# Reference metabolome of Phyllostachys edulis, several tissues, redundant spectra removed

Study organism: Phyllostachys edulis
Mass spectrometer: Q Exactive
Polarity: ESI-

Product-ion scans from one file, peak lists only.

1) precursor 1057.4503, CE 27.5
<mzs>108.022 109.030 149.025 152.012 153.020 175.004 176.012 190.027 191.035 205.051 209.046 223.061 315.072 353.087 521.130 522.133</mzs>
<intensities>31 10 3 37 11 5 7 13 12 11 2 2 9 2 100 8</intensities>

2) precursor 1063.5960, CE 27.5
<mzs>81.080 96.960 118.153 138.946 146.053 191.056 198.011 277.220 549.284 569.410 622.505 965.044</mzs>
<intensities>48 70 61 56 55 65 50 57 100 51 53 56</intensities>

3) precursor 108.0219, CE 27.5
<mzs>67.030 70.388 77.857 93.216 108.022</mzs>
<intensities>2 4 1 1 100</intensities>

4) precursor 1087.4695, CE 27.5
<mzs>78.959 110.985 167.012 185.022 277.217 278.221 445.236 919.452 1087.469</mzs>
<intensities>11 5 3 4 100 4 31 3 24</intensities>

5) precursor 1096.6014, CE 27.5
<mzs>78.986 79.957 80.965 85.030 94.981 122.976 125.025 134.976 148.992 152.986 164.986 225.008 279.233 299.044 504.310 577.269 578.272</mzs>
<intensities>2 6 34 2 9 3 2 3 4 4 7 14 5 3 4 100 9</intensities>

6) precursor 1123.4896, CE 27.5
<mzs>78.959 80.965 96.969 152.996 171.007 227.033 245.043 253.217 277.219 481.258 482.260 1123.489</mzs>
<intensities>52 4 4 55 15 3 75 41 2 100 5 28</intensities>

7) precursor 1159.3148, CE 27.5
<mzs>108.022 109.030 149.025 152.012 153.020 164.048 175.004 176.012 190.027 191.035 205.051 209.046 315.072 353.088 521.130 522.134</mzs>
<intensities>33 11 3 36 11 2 6 8 14 12 10 2 9 2 100 8</intensities>

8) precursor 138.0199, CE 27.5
<mzs>94.038 108.022 109.025 111.009 138.020</mzs>
<intensities>2 76 4 2 100</intensities>

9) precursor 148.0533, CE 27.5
<mzs>51.440 52.762 69.697 69.701 75.905 98.206 148.053</mzs>
<intensities>3 3 7 11 3 6 100</intensities>

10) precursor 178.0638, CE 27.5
<mzs>107.050 135.045 136.049 163.040 164.044 178.064</mzs>
<intensities>7 84 2 100 3 4</intensities>

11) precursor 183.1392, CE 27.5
<mzs>79.024 168.007 183.139</mzs>
<intensities>1 1 100</intensities>

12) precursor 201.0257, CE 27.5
<mzs>59.014 157.036 201.026</mzs>
<intensities>100 6 13</intensities>

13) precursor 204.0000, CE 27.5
<mzs>59.014 60.017 61.018 61.988</mzs>
<intensities>18 8 2 100</intensities>

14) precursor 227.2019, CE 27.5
<mzs>70.871 95.014 128.998 227.202</mzs>
<intensities>1 1 1 100</intensities>

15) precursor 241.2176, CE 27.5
<mzs>56.057 69.538 69.543 74.061 241.217</mzs>
<intensities>1 2 2 1 100</intensities>

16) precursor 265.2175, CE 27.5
<mzs>59.014 96.960 163.040 247.205 265.217</mzs>
<intensities>1 8 1 1 100</intensities>

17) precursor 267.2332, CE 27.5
<mzs>63.024 65.003 89.003 91.019 98.956 107.014 135.009 136.988 151.003 178.999 248.968 267.233</mzs>
<intensities>1 1 1 1 1 1 1 1 1 1 1 100</intensities>

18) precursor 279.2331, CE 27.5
<mzs>71.009 279.233</mzs>
<intensities>1 100</intensities>

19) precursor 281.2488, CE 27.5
<mzs>70.870 265.779 281.249</mzs>
<intensities>1 1 100</intensities>

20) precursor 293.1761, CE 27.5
<mzs>71.014 177.092 192.116 205.123 218.096 220.147 221.155 222.158 236.106 237.109 293.176</mzs>
<intensities>9 5 7 7 2 50 100 6 74 5 8</intensities>

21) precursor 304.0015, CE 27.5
<mzs>59.014 61.988 71.014 72.993 96.960 100.041 118.051 159.015 160.016 161.012 161.990 188.113 204.001 263.850 264.848 279.885 286.113 303.999</mzs>
<intensities>15 100 5 2 7 3 2 2 6 7 19 2 3 6 2 3 9 10</intensities>

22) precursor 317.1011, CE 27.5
<mzs>59.014 80.965 85.030 108.022 111.020 112.040 120.997 131.021 134.047 150.042 154.051 189.878 207.242 317.103</mzs>
<intensities>100 52 39 75 71 40 47 32 35 41 59 30 33 67</intensities>

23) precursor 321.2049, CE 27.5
<mzs>59.014 239.202 240.205 321.205</mzs>
<intensities>20 100 8 17</intensities>

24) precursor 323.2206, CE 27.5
<mzs>59.014 119.051 241.217 242.221 323.221</mzs>
<intensities>25 4 100 7 20</intensities>

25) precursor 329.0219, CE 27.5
<mzs>59.014 115.025 117.005 143.020 159.015 160.017 168.999 170.979 187.010 188.006 201.026 274.994 329.022</mzs>
<intensities>50 2 8 4 64 5 5 9 100 11 13 4 3</intensities>

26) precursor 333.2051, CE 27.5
<mzs>71.014 125.994 165.017 221.080 222.088 223.091 236.103 254.077 314.978 333.206</mzs>
<intensities>13 4 7 5 100 5 4 10 4 21</intensities>

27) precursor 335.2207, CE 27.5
<mzs>59.014 65.947 99.007 105.848 106.930 147.009 253.217 253.244 254.219 290.817 328.301 335.221</mzs>
<intensities>80 3 14 2 3 3 100 5 6 3 3 76</intensities>

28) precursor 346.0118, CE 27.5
<mzs>59.014 60.017 61.988 201.025 202.027 203.023 204.000 204.027 205.002</mzs>
<intensities>20 2 100 3 9 12 47 4 5</intensities>

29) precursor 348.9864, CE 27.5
<mzs>61.988 204.000 205.001 205.998 206.975 207.976</mzs>
<intensities>100 2 5 8 47 4</intensities>

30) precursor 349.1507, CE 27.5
<mzs>59.014 69.338</mzs>
<intensities>100 7</intensities>

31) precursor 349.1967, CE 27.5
<mzs>59.014 96.960 108.048 160.017 174.882 175.040 197.004 311.222 316.842</mzs>
<intensities>73 91 23 100 23 93 30 43 25</intensities>

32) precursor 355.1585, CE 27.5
<mzs>99.926 100.926 115.921 116.929 117.929 199.008 355.158</mzs>
<intensities>56 3 29 100 6 4 70</intensities>

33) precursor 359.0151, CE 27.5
<mzs>59.014 72.993 157.035 159.015 174.993 201.026 217.003 218.007 274.995 317.007 359.017</mzs>
<intensities>86 2 3 2 21 27 100 3 3 6 11</intensities>

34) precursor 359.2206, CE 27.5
<mzs>59.014 277.217 278.221 359.220</mzs>
<intensities>23 100 11 18</intensities>

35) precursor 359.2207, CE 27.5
<mzs>59.014 277.217 278.221 359.221</mzs>
<intensities>25 100 10 17</intensities>

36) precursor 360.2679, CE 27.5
<mzs>59.014 67.892 89.078 216.919 278.221</mzs>
<intensities>56 22 20 22 100</intensities>

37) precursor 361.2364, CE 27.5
<mzs>59.014 279.233 280.237 361.236</mzs>
<intensities>21 100 13 16</intensities>

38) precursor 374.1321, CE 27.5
<mzs>51.050 62.891 64.932 80.965 99.926 100.926 104.060 115.921 116.929 118.900 119.900 134.895 135.903 150.890 180.042 181.187 235.098 236.105 249.113 256.234 338.156 374.133</mzs>
<intensities>2 2 2 4 79 5 2 18 15 61 5 9 26 3 3 2 16 3 7 2 26 100</intensities>

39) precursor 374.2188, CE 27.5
<mzs>59.014 61.988 91.093 96.960 101.009 174.992 217.003</mzs>
<intensities>100 59 9 36 9 24 71</intensities>

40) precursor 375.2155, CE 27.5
<mzs>57.035 59.014 71.050 174.992 217.003 223.171 235.171 236.174 275.202 276.205 293.213 294.216 359.012 375.215</mzs>
<intensities>2 55 5 2 9 5 33 2 35 4 100 12 7 31</intensities>

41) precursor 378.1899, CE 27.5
<mzs>61.988 96.960 378.189</mzs>
<intensities>100 2 6</intensities>

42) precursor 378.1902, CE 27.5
<mzs>61.988 96.960 378.191</mzs>
<intensities>100 4 3</intensities>

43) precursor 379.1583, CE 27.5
<mzs>61.988 96.960 99.926 100.926 115.921 116.929 117.929 279.232 347.261 375.127 379.158</mzs>
<intensities>3 3 77 4 37 100 6 4 4 2 63</intensities>

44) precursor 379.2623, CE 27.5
<mzs>62.266 69.607 78.794 96.960 113.083 180.689 368.493</mzs>
<intensities>17 100 18 21 14 20 22</intensities>

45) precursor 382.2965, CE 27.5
<mzs>59.014</mzs>
<intensities>100</intensities>

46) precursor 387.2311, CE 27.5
<mzs>59.014 71.035 264.973</mzs>
<intensities>44 100 45</intensities>

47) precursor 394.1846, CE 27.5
<mzs>59.014 61.988 139.113 171.103 172.107 193.084 194.088 285.072 312.226 394.185</mzs>
<intensities>2 100 3 2 2 5 3 2 8 2</intensities>

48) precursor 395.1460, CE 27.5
<mzs>59.014 71.014 89.025 147.033 191.083 192.086</mzs>
<intensities>3 2 2 43 100 6</intensities>

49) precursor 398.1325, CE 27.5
<mzs>59.014 96.960 99.926 100.926 115.921 116.921 116.929 118.900 119.900 134.895 135.903 150.889 281.248 362.155 363.158 398.132</mzs>
<intensities>4 4 69 5 13 3 14 100 5 7 19 6 2 17 4 62</intensities>

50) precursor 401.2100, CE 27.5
<mzs>59.014 61.988 96.960 120.832 121.030 137.096 204.998 208.967 214.236 225.056 233.920 313.071 357.063</mzs>
<intensities>18 14 14 5 100 7 6 5 6 9 6 33 8</intensities>

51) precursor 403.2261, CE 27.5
<mzs>56.958 59.014 61.989 70.041 70.045 87.009 367.135</mzs>
<intensities>31 36 29 55 100 53 37</intensities>

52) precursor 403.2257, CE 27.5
<mzs>59.014 61.988 96.960 121.030 123.942 150.896 205.006 243.831 276.197</mzs>
<intensities>67 100 54 57 48 48 49 44 40</intensities>

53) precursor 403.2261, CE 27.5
<mzs>94.925 96.918 117.116 246.172 307.092 315.016</mzs>
<intensities>100 43 38 46 52 41</intensities>

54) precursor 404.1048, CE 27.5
<mzs>61.988</mzs>
<intensities>100</intensities>

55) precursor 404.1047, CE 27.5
<mzs>61.988</mzs>
<intensities>100</intensities>

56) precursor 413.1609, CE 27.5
<mzs>96.960</mzs>
<intensities>100</intensities>

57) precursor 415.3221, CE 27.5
<mzs>59.014 415.323</mzs>
<intensities>1 100</intensities>

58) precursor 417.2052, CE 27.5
<mzs>50.003 59.014 61.988 78.959 96.960 136.882 186.045 285.042 297.040 327.050 357.060</mzs>
<intensities>25 67 39 31 51 28 28 31 65 100 65</intensities>

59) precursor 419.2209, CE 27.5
<mzs>59.014 61.988 79.957 96.960 121.029 357.279 371.295 375.291</mzs>
<intensities>100 55 62 43 68 89 48 50</intensities>

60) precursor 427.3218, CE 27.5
<mzs>59.014 427.322</mzs>
<intensities>1 100</intensities>

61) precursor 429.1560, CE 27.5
<mzs>79.958 96.960</mzs>
<intensities>2 100</intensities>

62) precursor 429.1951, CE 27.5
<mzs>99.926 100.934 115.921 116.921 116.929 172.955 429.195</mzs>
<intensities>5 5 100 5 6 4 4</intensities>

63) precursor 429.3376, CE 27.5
<mzs>59.014 83.050 429.338</mzs>
<intensities>1 1 100</intensities>
